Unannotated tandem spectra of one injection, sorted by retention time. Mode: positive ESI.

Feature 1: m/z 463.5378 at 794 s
206.1257 = 107
318.1819 = 122
319.2218 = 91
321.1029 = 86
337.0791 = 101
355.1641 = 1000
356.1351 = 222
409.2837 = 127
410.3605 = 101
415.1579 = 108
417.3159 = 90
419.2658 = 104
421.2482 = 88
444.2059 = 251
445.2659 = 365
446.1872 = 130
447.2597 = 288
455.1321 = 84

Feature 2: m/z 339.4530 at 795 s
171.1035 = 170
172.1241 = 138
185.1726 = 125
199.0364 = 115
211.1711 = 110
227.1232 = 175
237.9593 = 107
241.0421 = 125
255.1039 = 149
256.2248 = 133
265.2417 = 97
282.1010 = 110
283.2286 = 162
284.1956 = 218
296.0919 = 366
303.2905 = 710
321.2673 = 1000
322.2432 = 221

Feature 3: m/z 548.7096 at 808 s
280.2933 = 114
292.2062 = 112
294.2216 = 1000
295.2249 = 223
296.2579 = 117
298.2180 = 165
300.1968 = 136
303.1254 = 88
309.2832 = 200
396.2935 = 109
419.2237 = 99
502.2635 = 74
511.3009 = 85
512.1780 = 88
529.2648 = 315
530.3496 = 236
531.3321 = 150
532.4580 = 95

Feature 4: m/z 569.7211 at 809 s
255.1488 = 101
280.2528 = 125
287.0255 = 81
288.1004 = 78
335.2109 = 104
371.1341 = 117
388.1699 = 92
388.7002 = 102
457.1142 = 94
491.2812 = 119
513.1906 = 250
514.2169 = 93
523.1830 = 94
534.3291 = 102
550.2960 = 163
551.2689 = 282
552.3950 = 1000
553.4326 = 262

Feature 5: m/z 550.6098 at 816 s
282.2623 = 93
283.2418 = 18
294.2530 = 1000
295.2537 = 206
296.2448 = 17
300.2544 = 214
301.2589 = 45
514.5211 = 23
532.4269 = 85
533.4570 = 24

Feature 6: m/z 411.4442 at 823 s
135.0277 = 358
159.0364 = 194
173.0821 = 306
191.0782 = 345
205.0366 = 198
229.0243 = 203
241.0750 = 211
251.1534 = 334
267.1345 = 362
268.0562 = 201
269.1845 = 938
271.1094 = 316
285.1454 = 943
287.1377 = 518
341.1808 = 207
353.2178 = 1000
393.2498 = 574
395.2444 = 503

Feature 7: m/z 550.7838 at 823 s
271.2625 = 20
282.2402 = 82
294.2400 = 1000
295.1937 = 202
296.2057 = 59
300.2419 = 194
301.1609 = 24
301.3259 = 21
356.9741 = 17
370.2357 = 20
370.7299 = 24
507.2869 = 17
513.3170 = 18
514.5380 = 29
521.2087 = 26
532.5436 = 63
533.3004 = 15
533.5008 = 16

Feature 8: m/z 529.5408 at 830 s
219.1468 = 410
352.0533 = 636
437.0764 = 575
441.2022 = 930
445.1787 = 613
448.3344 = 494
469.3969 = 805
483.6635 = 1000
484.3997 = 467
485.3045 = 482
486.4944 = 442
488.0845 = 498
493.1163 = 511
500.4503 = 456
511.3161 = 931
512.3104 = 648
512.9910 = 581
513.2882 = 424

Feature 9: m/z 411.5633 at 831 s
173.0706 = 383
187.0472 = 234
214.9979 = 179
229.1110 = 313
241.0764 = 195
249.0947 = 259
251.0905 = 289
267.2338 = 408
268.0891 = 358
269.1555 = 773
271.1730 = 305
285.1240 = 419
287.1009 = 371
295.1787 = 427
392.0282 = 192
392.3052 = 545
393.3164 = 1000
395.2567 = 659

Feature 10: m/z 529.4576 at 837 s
270.2616 = 798
271.2644 = 1000
272.2499 = 170
282.1711 = 35
283.2092 = 46
284.2208 = 31
300.3023 = 48
301.2577 = 89
302.2736 = 48
483.1476 = 31
492.4483 = 25
509.4652 = 152
510.5157 = 127
511.3573 = 78
512.0728 = 27
512.3834 = 31
524.3632 = 32
527.4506 = 29

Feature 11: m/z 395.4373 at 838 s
223.1054 = 65
241.1457 = 83
251.1414 = 264
253.1688 = 73
269.1716 = 402
270.1539 = 116
271.1366 = 118
283.2455 = 103
293.1741 = 354
294.1485 = 154
307.1948 = 271
311.1930 = 1000
312.1768 = 143
313.1799 = 85
325.1816 = 120
335.1950 = 104
377.2855 = 802
378.2356 = 185

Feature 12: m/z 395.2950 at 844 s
201.1274 = 103
227.0934 = 267
241.2081 = 124
251.1246 = 185
253.1245 = 96
267.1558 = 168
268.1345 = 311
269.1569 = 292
293.1179 = 250
295.1869 = 94
297.2148 = 108
307.1930 = 186
309.1930 = 105
311.1725 = 631
325.1292 = 196
375.2483 = 1000
376.2309 = 292
377.2900 = 896

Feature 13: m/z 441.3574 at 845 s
161.1507 = 109
173.1541 = 132
189.1219 = 179
207.1690 = 97
215.1690 = 155
217.1174 = 107
233.1440 = 377
255.1164 = 96
283.1661 = 96
297.1395 = 119
301.2180 = 277
315.1681 = 93
325.2210 = 108
337.1571 = 238
353.1305 = 156
421.2572 = 1000
422.2635 = 336
423.2726 = 177

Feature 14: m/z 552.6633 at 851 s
282.3110 = 74
283.2617 = 56
294.1621 = 45
295.2626 = 42
296.3033 = 484
297.2399 = 51
298.3104 = 59
300.2347 = 92
477.3157 = 1000
478.2708 = 299
479.2925 = 187
513.2057 = 92
515.2421 = 142
516.2495 = 70
534.2722 = 105
534.4919 = 39
535.2994 = 220
536.4456 = 79

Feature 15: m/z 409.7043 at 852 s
173.0670 = 231
191.0547 = 361
213.1002 = 239
249.1214 = 194
267.1028 = 171
283.1175 = 374
284.0261 = 178
285.1201 = 433
296.1130 = 663
298.1606 = 477
311.2678 = 160
352.1474 = 220
353.2579 = 271
373.1845 = 166
390.0983 = 199
391.2545 = 1000
392.2711 = 768
393.2371 = 528

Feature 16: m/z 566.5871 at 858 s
186.9867 = 61
215.0596 = 45
255.0317 = 58
271.0431 = 49
281.0402 = 47
298.0941 = 108
299.1110 = 117
313.1089 = 99
316.1233 = 215
317.0811 = 66
360.2712 = 76
507.3197 = 43
520.3043 = 64
530.2751 = 125
531.2404 = 47
548.2878 = 1000
549.2720 = 341
550.2959 = 110

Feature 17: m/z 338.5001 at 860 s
111.1531 = 60
121.1111 = 59
135.1465 = 86
137.1121 = 54
149.1376 = 143
163.1170 = 88
177.1639 = 92
191.1665 = 73
212.1750 = 55
219.1668 = 65
226.1878 = 56
233.2036 = 66
254.3025 = 70
268.2675 = 84
303.2917 = 970
304.3001 = 266
321.2937 = 1000
322.3019 = 171

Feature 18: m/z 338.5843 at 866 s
109.1236 = 72
123.1122 = 63
135.1079 = 124
139.1049 = 56
149.0883 = 93
163.1362 = 77
177.1381 = 73
191.1609 = 53
205.1458 = 118
212.1214 = 64
219.2518 = 73
226.1686 = 54
247.2790 = 62
268.2264 = 61
303.3094 = 885
304.2644 = 255
321.2723 = 1000
322.2805 = 263

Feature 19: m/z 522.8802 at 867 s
213.0218 = 59
255.1302 = 35
270.3098 = 991
277.1156 = 40
296.3233 = 161
298.2880 = 1000
299.2964 = 272
339.9905 = 64
340.2819 = 34
391.1783 = 28
465.1870 = 63
480.1760 = 57
483.1165 = 28
488.3655 = 35
503.1470 = 29
505.2957 = 27
506.1911 = 137
514.7719 = 45

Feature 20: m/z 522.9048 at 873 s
182.1496 = 94
255.1819 = 130
270.2564 = 925
271.2103 = 168
297.1321 = 117
298.3384 = 1000
392.2935 = 97
393.2910 = 99
394.1919 = 93
407.2604 = 127
423.3675 = 122
463.2271 = 113
464.2923 = 111
465.3290 = 486
475.2311 = 156
504.3163 = 164
505.2256 = 165
506.3405 = 111

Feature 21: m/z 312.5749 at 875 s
122.0842 = 234
129.0839 = 204
133.1156 = 195
142.8932 = 223
144.1469 = 257
172.1521 = 279
199.9592 = 442
237.2421 = 248
243.0221 = 256
256.1015 = 1000
266.9458 = 239
269.3032 = 234
270.2273 = 315
283.9277 = 245
293.1801 = 184
294.1089 = 227
296.2477 = 443

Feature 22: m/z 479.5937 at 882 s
197.0664 = 1000
198.1371 = 322
265.0409 = 144
319.2136 = 96
351.3925 = 132
367.1886 = 189
368.9411 = 139
369.1378 = 178
418.3846 = 119
421.3156 = 84
422.1042 = 88
433.1484 = 110
449.2379 = 248
457.4849 = 144
458.2997 = 85
461.0870 = 90
461.3033 = 170
462.2493 = 149

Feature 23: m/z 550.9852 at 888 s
238.9895 = 43
294.2332 = 25
296.3082 = 51
298.3361 = 1000
298.8359 = 34
299.2943 = 191
341.2238 = 32
385.1771 = 32
439.1867 = 36
476.3961 = 38
478.8472 = 28
492.5502 = 33
505.2613 = 34
520.5010 = 27
532.3828 = 30
533.1608 = 25
534.4180 = 91
535.3461 = 769

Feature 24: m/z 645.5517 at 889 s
229.1161 = 734
280.2719 = 460
297.3033 = 536
339.2795 = 682
359.1156 = 450
371.2107 = 588
391.2105 = 475
397.0497 = 587
446.0661 = 412
479.1945 = 627
485.4906 = 511
518.1782 = 748
533.6467 = 459
548.4514 = 602
549.5532 = 448
591.2404 = 454
598.2969 = 543
609.3387 = 1000

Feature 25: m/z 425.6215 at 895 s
191.0717 = 272
228.1470 = 221
230.1089 = 193
239.1652 = 264
241.0222 = 220
271.2554 = 192
282.1472 = 189
327.2013 = 397
338.0529 = 285
367.3259 = 212
378.4502 = 218
381.0532 = 299
406.1953 = 532
407.1760 = 1000
407.3614 = 499
408.3293 = 723
409.2773 = 762
416.3350 = 466

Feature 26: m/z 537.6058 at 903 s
197.0849 = 162
198.0081 = 47
213.0749 = 113
214.0234 = 29
214.9606 = 25
255.0814 = 1000
256.1093 = 103
257.0771 = 24
268.3031 = 30
479.3722 = 60
491.2643 = 21
493.3125 = 22
497.1426 = 96
497.3691 = 37
501.2472 = 21
518.2976 = 24
519.4363 = 44
520.3159 = 25

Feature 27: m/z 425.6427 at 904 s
198.1764 = 150
211.1147 = 149
232.0913 = 156
269.1304 = 173
281.1785 = 165
282.1303 = 305
291.0784 = 204
308.2397 = 193
311.1718 = 167
367.2074 = 164
379.2157 = 189
389.2001 = 233
392.2443 = 170
398.1637 = 239
406.3032 = 424
407.2418 = 1000
408.2670 = 471
409.2552 = 265

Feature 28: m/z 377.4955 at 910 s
129.0689 = 164
157.0721 = 700
159.0765 = 912
171.0875 = 1000
183.1193 = 175
197.0999 = 437
199.1271 = 206
209.0666 = 212
211.1906 = 121
225.1180 = 121
227.1523 = 117
251.1142 = 452
252.1707 = 185
253.1277 = 468
283.2416 = 151
293.1533 = 564
294.1899 = 157
307.1763 = 174

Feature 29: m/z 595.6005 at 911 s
213.0589 = 52
255.0974 = 308
256.0904 = 25
271.0821 = 173
272.1070 = 39
313.1383 = 1000
314.1677 = 168
315.1093 = 14
370.1781 = 11
377.2862 = 16
536.3893 = 10
537.3563 = 15
561.3947 = 13
575.3074 = 10

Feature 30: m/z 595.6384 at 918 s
200.0534 = 13
212.9836 = 41
214.1158 = 12
255.0872 = 290
256.1712 = 32
271.1263 = 189
272.1038 = 23
313.1549 = 1000
314.1829 = 163
317.1511 = 19
411.2094 = 23
449.0866 = 18
523.2888 = 22
537.3440 = 13
543.3364 = 14
553.3018 = 12
559.3968 = 15
579.3231 = 22

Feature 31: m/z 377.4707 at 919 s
155.0617 = 129
157.1074 = 474
159.0558 = 182
171.0853 = 321
183.0782 = 152
197.0587 = 235
211.0866 = 131
225.0807 = 123
227.0879 = 135
237.1418 = 139
251.1314 = 437
252.1129 = 141
253.1764 = 305
254.1354 = 140
283.1962 = 124
293.1425 = 1000
297.2540 = 173
307.1865 = 196

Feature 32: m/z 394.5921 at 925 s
115.1022 = 15
117.0675 = 34
133.0486 = 21
134.0836 = 1000
135.0874 = 76
210.1172 = 16
252.1317 = 51
253.1599 = 33
282.1761 = 71
283.1823 = 19
308.2192 = 50
322.2137 = 232
323.2341 = 389
324.2958 = 59
325.3969 = 13
336.1348 = 11

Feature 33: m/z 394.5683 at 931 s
134.0843 = 1000
135.0777 = 86
199.1352 = 85
210.0559 = 43
211.0549 = 38
251.1269 = 52
252.1045 = 51
267.1707 = 125
268.1476 = 594
269.1532 = 205
282.1986 = 117
291.1802 = 33
309.1960 = 88
322.2025 = 286
323.2106 = 407
324.2383 = 49
335.2221 = 70
336.1537 = 47

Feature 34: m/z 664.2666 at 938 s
336.1103 = 33
406.1948 = 16
449.2562 = 25
495.2231 = 186
496.2353 = 107
497.2749 = 25
549.2337 = 78
550.2333 = 19
551.2603 = 763
551.7884 = 24
552.2467 = 377
553.3300 = 54
577.4269 = 17
607.2871 = 1000
607.8224 = 17
608.2663 = 315
609.2990 = 53
662.2723 = 40

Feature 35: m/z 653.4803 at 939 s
255.1330 = 22
271.0958 = 91
313.1537 = 346
314.1449 = 62
317.1215 = 49
329.1452 = 263
330.1024 = 33
369.0888 = 28
370.2970 = 15
371.1898 = 1000
372.1991 = 156
373.2038 = 51
484.1996 = 17
595.3458 = 17
617.3007 = 15
636.2317 = 24
643.4706 = 16
651.4442 = 17

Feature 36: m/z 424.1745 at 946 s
195.0609 = 464
269.1602 = 130
312.1968 = 1000
313.2566 = 253
322.2549 = 146
324.9908 = 129
352.2501 = 134
366.2307 = 131
371.3593 = 130
373.3875 = 238
374.3477 = 184
375.2678 = 151
377.2860 = 318
404.2131 = 141
405.1975 = 305
406.1942 = 138
407.2243 = 430
422.3764 = 204

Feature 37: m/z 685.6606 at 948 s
313.1993 = 38
329.1183 = 112
371.1829 = 355
372.1234 = 46
387.1517 = 175
388.1681 = 57
429.2170 = 1000
430.2128 = 171
545.1967 = 36
611.3449 = 112
613.3390 = 57
617.5163 = 29
640.2104 = 44
647.3405 = 51
648.2658 = 30
649.4155 = 33
651.3193 = 38
668.3021 = 55

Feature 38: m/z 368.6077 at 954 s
130.1541 = 1000
131.1005 = 94
135.1469 = 23
144.0992 = 26
161.0859 = 31
186.2094 = 42
189.0570 = 25
200.1444 = 39
229.2041 = 17
238.1156 = 21
256.1695 = 102
297.2578 = 18
312.2918 = 985
313.2676 = 147
337.0848 = 16
349.1818 = 48
351.1771 = 30
352.2720 = 22

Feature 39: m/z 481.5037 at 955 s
242.1468 = 11
325.1882 = 165
326.1924 = 57
341.1674 = 15
355.1635 = 1000
356.1433 = 210
357.1672 = 27
435.2579 = 14
453.2185 = 29
463.2578 = 11
464.2444 = 12
465.2033 = 13

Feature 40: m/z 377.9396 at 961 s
157.1004 = 393
159.0518 = 449
171.1157 = 578
183.0326 = 174
197.0847 = 332
199.1332 = 131
211.1222 = 216
225.1773 = 169
251.0985 = 589
252.1108 = 176
253.1456 = 898
281.1359 = 148
283.1857 = 177
293.1997 = 1000
294.2142 = 205
295.1775 = 234
307.1865 = 297
309.1956 = 280

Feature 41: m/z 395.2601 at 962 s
134.0754 = 219
215.0254 = 100
251.1115 = 473
267.1151 = 99
268.1374 = 128
269.1108 = 614
271.1558 = 276
293.1778 = 335
294.1428 = 167
297.2638 = 119
307.1848 = 180
311.1840 = 725
312.1553 = 290
325.2003 = 180
336.2998 = 99
337.3020 = 131
377.3188 = 1000
378.2710 = 396

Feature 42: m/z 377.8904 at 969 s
157.1014 = 229
159.0896 = 175
171.0701 = 293
183.0766 = 145
185.1197 = 99
197.0441 = 137
199.1273 = 106
209.1193 = 90
213.0298 = 96
251.1306 = 458
252.0886 = 90
253.1470 = 305
283.2352 = 199
293.1875 = 1000
294.1724 = 247
297.2515 = 151
307.1450 = 164
309.2277 = 127

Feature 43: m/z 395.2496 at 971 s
134.1243 = 940
251.1730 = 374
267.1981 = 285
268.0864 = 236
269.1395 = 677
282.1978 = 231
283.2296 = 214
293.1880 = 489
307.1638 = 290
311.2247 = 877
312.2394 = 234
322.1943 = 440
323.2339 = 535
325.2714 = 194
348.1370 = 184
375.2393 = 439
377.2892 = 1000
378.2191 = 232

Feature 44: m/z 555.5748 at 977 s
237.0121 = 14
273.0663 = 24
306.1716 = 15
323.2201 = 41
327.1006 = 40
371.1872 = 51
461.3192 = 146
462.3574 = 43
478.4227 = 23
484.3110 = 21
519.3436 = 1000
520.3470 = 284
521.3202 = 91
536.4021 = 69
537.1666 = 24
537.4180 = 16
538.4346 = 19
539.2291 = 30

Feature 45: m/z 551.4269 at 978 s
237.1019 = 127
253.0921 = 219
291.1335 = 106
295.1256 = 564
298.3426 = 121
323.3320 = 490
324.2008 = 121
426.0954 = 203
465.1395 = 140
489.2801 = 125
509.3295 = 1000
510.3166 = 140
511.3314 = 157
532.2347 = 217
532.8391 = 135
533.0452 = 131
534.2341 = 109
534.4384 = 122

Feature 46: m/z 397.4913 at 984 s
125.0744 = 309
189.0974 = 240
201.1218 = 313
213.1638 = 189
217.1402 = 314
253.1058 = 365
254.1810 = 263
255.1009 = 310
271.1440 = 1000
273.1398 = 381
295.1259 = 209
309.2294 = 642
311.1852 = 210
312.1899 = 281
324.2278 = 200
327.2152 = 801
328.2307 = 230
379.2779 = 645

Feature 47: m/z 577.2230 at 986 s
237.1263 = 145
238.1051 = 45
253.0793 = 173
262.2407 = 120
295.1496 = 521
296.2408 = 93
393.0710 = 90
417.2242 = 57
427.7098 = 41
503.1883 = 44
525.3441 = 65
531.3541 = 58
535.3429 = 878
536.3505 = 278
558.3586 = 56
559.3175 = 138
560.4471 = 216
575.3314 = 1000

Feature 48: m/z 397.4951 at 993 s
133.0891 = 53
135.0635 = 66
185.1108 = 65
199.0856 = 59
201.1110 = 56
225.0492 = 60
253.1271 = 52
271.2274 = 96
295.2114 = 183
309.1990 = 79
312.1413 = 104
313.2054 = 158
327.2932 = 55
337.1693 = 93
349.9922 = 71
378.3281 = 139
379.2484 = 1000
380.2519 = 183

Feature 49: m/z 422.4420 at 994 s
134.0993 = 660
135.0765 = 57
148.0822 = 168
195.0915 = 119
196.1298 = 44
239.1445 = 38
296.2347 = 180
308.1057 = 38
322.1795 = 79
323.2495 = 63
336.2083 = 1000
337.2090 = 542
338.3382 = 104
350.2321 = 48
351.2536 = 45
373.3472 = 46
377.0871 = 104
405.3486 = 39

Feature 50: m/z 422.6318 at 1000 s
120.0755 = 25
134.0896 = 327
135.1060 = 34
148.0795 = 96
162.1245 = 17
195.0724 = 36
239.0906 = 18
296.1861 = 97
297.1797 = 18
322.2283 = 75
323.2470 = 23
336.2277 = 1000
337.2042 = 335
338.2441 = 93
350.2266 = 54
351.2149 = 35
377.2037 = 16
378.2484 = 38

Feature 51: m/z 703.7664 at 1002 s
232.1845 = 136
313.2611 = 394
314.2038 = 136
339.2520 = 990
340.3505 = 372
350.1324 = 1000
368.1377 = 202
405.6718 = 152
419.0566 = 127
477.2825 = 120
495.1332 = 212
569.2231 = 245
577.4477 = 492
579.2067 = 155
621.4595 = 170
648.3329 = 172
659.2635 = 149
685.1791 = 220

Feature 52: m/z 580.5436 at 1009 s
199.1468 = 11
284.2958 = 169
285.0372 = 64
296.3053 = 1000
297.3207 = 235
298.2960 = 18
307.1857 = 13
314.3086 = 285
315.2599 = 48
325.0554 = 13
391.1433 = 15
418.2723 = 11
433.1922 = 96
449.2995 = 11
562.5297 = 910
563.5011 = 418
564.5944 = 90
578.4857 = 14

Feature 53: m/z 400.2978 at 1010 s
121.0272 = 47
134.0196 = 47
147.0674 = 1000
148.0102 = 60
164.0912 = 162
165.0412 = 47
197.1000 = 53
217.0984 = 100
252.9931 = 38
296.2427 = 119
297.1667 = 43
300.1311 = 95
301.1522 = 42
315.0851 = 40
339.0387 = 44
355.1064 = 34
382.8427 = 42
398.2863 = 271

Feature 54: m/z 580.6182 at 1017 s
239.1004 = 13
241.2727 = 12
255.0960 = 11
284.3023 = 112
284.9917 = 41
296.3127 = 794
297.3058 = 243
298.3318 = 37
314.3096 = 252
315.3420 = 48
341.2372 = 11
433.0764 = 31
434.0538 = 10
456.4281 = 12
521.2312 = 13
562.5593 = 1000
563.5192 = 363
564.5229 = 66

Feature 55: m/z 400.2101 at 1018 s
117.0719 = 53
121.0795 = 45
133.0732 = 40
135.1275 = 54
147.0527 = 1000
148.0833 = 132
164.1095 = 164
165.0803 = 41
175.0953 = 39
213.1468 = 41
283.2556 = 66
296.2536 = 57
300.0742 = 95
327.3358 = 38
380.4023 = 48
381.2358 = 158
382.3361 = 91
398.2926 = 255

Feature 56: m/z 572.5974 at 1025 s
187.1387 = 27
231.1666 = 14
257.2158 = 285
258.2172 = 37
274.2417 = 31
275.2549 = 137
276.2699 = 17
280.2566 = 214
281.2079 = 38
322.2734 = 33
340.2609 = 31
376.2449 = 24
394.3167 = 32
536.4933 = 99
537.4232 = 48
554.4348 = 1000
555.4144 = 329
556.3781 = 52

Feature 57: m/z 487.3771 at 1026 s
147.1412 = 364
175.0587 = 831
177.1620 = 412
189.0730 = 419
203.2325 = 322
229.2256 = 326
261.1942 = 374
282.2720 = 341
305.1148 = 1000
316.1639 = 444
318.1609 = 461
351.0228 = 313
397.2841 = 443
429.1651 = 442
437.2519 = 376
441.2958 = 583
469.3519 = 760
471.3851 = 478

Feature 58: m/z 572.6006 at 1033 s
257.1958 = 312
275.1803 = 132
280.2047 = 182
371.2443 = 53
372.1686 = 48
375.1314 = 164
376.2643 = 78
393.1756 = 64
446.2379 = 39
459.1278 = 40
526.1782 = 45
527.1492 = 46
536.3201 = 75
541.4047 = 64
544.5785 = 49
554.4500 = 1000
555.4026 = 464
556.3933 = 157

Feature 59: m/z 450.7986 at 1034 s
134.1142 = 402
163.1983 = 48
190.1070 = 837
191.0686 = 88
210.0556 = 200
239.0505 = 51
250.1251 = 97
306.1739 = 296
307.2007 = 103
310.2245 = 52
322.2255 = 1000
323.2719 = 208
338.1768 = 110
378.2393 = 235
379.2815 = 120
394.1478 = 124
399.4292 = 99
401.2823 = 80

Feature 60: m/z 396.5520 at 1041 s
134.1647 = 31
186.1957 = 31
236.1155 = 24
266.2768 = 38
284.1561 = 100
284.2522 = 42
293.2202 = 29
296.1520 = 22
311.2239 = 67
313.1786 = 32
323.1760 = 24
325.2274 = 34
340.3734 = 1000
341.2910 = 327
349.1804 = 17
377.3091 = 33
378.2233 = 53
379.4618 = 17

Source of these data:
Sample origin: Fungi
MS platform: amaZon X
Preparation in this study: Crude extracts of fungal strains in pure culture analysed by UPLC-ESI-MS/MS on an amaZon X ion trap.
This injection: material: crude extract of pure fungal culture; method: UPLC-ESI-MS/MS, amaZon X; setting: root endosphere isolate
Title: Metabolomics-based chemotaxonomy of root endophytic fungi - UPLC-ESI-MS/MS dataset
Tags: Endophytes, Fungi
